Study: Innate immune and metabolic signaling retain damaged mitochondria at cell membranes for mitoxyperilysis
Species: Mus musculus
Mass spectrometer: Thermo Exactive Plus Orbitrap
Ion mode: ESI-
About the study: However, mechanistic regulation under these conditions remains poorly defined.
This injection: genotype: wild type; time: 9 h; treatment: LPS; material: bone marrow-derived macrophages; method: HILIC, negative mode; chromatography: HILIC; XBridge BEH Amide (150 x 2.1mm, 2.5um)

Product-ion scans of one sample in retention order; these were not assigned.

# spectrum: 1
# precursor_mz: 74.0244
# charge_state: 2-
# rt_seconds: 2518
50.005: 1.6; 51.064: 1.4; 52.067: 1.6; 52.734: 1.6; 53.087: 1.5; 54.601: 1.6;
54.984: 1.6; 56.321: 2.0; 57.993: 69.8; 58.005: 16.1; 66.242: 1.6; 66.280: 1.6;
66.445: 1.9; 66.562: 1.6; 66.657: 1.6; 71.652: 1.6; 74.024: 100.0; 78.344: 1.8;
89.576: 2.1; 91.013: 1.8; 91.633: 3.2

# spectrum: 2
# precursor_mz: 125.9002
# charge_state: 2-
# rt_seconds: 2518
65.998: 0.6; 83.025: 1.9; 98.025: 0.7; 125.900: 100.0

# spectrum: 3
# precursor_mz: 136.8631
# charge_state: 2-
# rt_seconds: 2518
59.013: 3.9; 66.034: 0.6; 67.030: 1.3; 92.977: 4.3; 93.035: 2.7; 94.981: 2.5;
96.009: 0.5; 119.025: 0.9; 136.863: 100.0

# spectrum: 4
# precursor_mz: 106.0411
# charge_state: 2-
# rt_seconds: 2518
64.019: 9.6; 65.014: 11.8; 65.292: 0.6; 65.998: 1.0; 66.298: 0.6; 68.048: 0.5;
80.730: 0.5; 82.953: 0.5; 89.141: 0.5; 89.501: 0.5; 91.697: 0.5; 104.129: 0.6;
106.041: 100.0

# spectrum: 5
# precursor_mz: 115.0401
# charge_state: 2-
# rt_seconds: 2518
59.013: 21.8; 71.050: 100.0; 72.009: 2.5; 73.040: 53.4; 97.029: 10.3; 115.040: 59.6

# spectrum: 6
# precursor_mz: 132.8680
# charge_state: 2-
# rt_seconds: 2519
71.013: 0.6; 115.004: 1.7; 132.868: 100.0

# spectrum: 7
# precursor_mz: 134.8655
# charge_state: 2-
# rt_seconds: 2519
134.865: 100.0; 135.045: 1.4; 135.056: 0.5

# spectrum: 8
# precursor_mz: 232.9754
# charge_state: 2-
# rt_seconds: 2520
59.013: 100.0; 132.868: 3.7; 134.866: 4.0; 188.986: 6.0; 214.914: 5.9

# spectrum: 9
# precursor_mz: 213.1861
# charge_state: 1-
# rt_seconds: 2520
114.936: 22.1; 123.902: 7.3; 169.124: 0.8; 169.160: 0.6; 179.893: 0.5; 213.186: 100.0

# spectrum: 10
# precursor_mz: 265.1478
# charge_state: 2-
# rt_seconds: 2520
59.013: 51.3; 85.029: 3.1; 96.960: 64.9; 211.490: 1.9; 265.148: 100.0

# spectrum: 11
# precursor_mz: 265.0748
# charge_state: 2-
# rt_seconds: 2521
59.013: 66.9; 85.029: 4.3; 96.960: 100.0; 211.489: 3.5

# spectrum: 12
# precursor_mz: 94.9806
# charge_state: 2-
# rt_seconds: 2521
68.014: 5.1; 76.970: 100.0; 94.981: 52.9
